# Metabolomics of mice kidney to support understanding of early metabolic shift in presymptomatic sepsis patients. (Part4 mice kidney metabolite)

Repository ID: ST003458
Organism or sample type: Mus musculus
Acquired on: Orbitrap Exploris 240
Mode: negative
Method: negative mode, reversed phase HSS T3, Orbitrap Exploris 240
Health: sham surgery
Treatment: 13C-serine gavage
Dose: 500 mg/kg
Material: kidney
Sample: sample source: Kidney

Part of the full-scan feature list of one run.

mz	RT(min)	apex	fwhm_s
125.873	0.09	8.0e5	5
205.840	0.15	5.1e5	9
207.837	0.16	5.6e5	10
215.868	0.18	1.3e6	9
125.873	0.18	1.3e6	7
211.918	0.21	4.8e5	13
102.949	0.21	4.7e5	4
221.947	0.22	8.0e5	11
177.957	0.22	4.4e5	11
190.928	0.26	1.6e6	9
231.932	0.26	7.4e5	48
187.942	0.26	6.6e5	46
146.939	0.27	2.7e6	8
198.936	0.27	9.8e5	51
102.949	0.27	9.8e5	7
336.859	0.27	6.6e5	6
112.986	0.27	5.1e5	5
98.907	0.27	3.8e5	7
132.868	0.28	1.3e6	19
136.863	0.29	4.0e5	18
134.865	0.31	1.2e6	17
155.874	0.31	7.0e5	20
157.872	0.32	4.6e5	20
125.873	0.61	1.7e6	18
197.902	0.69	6.3e5	43
127.870	0.70	1.1e6	21
207.837	0.75	5.1e5	33
125.873	0.81	1.6e6	21
215.868	0.82	1.8e6	37
225.897	0.89	2.3e6	43
135.902	0.89	2.1e6	44
217.866	0.89	1.2e6	36
227.894	0.89	7.2e5	43
137.899	0.89	6.6e5	44
205.840	0.94	5.1e5	34
235.926	1.01	2.8e6	54
145.931	1.01	2.5e6	22
207.931	1.01	1.1e6	53
114.989	1.01	7.2e5	3
174.956	1.02	5.7e6	4
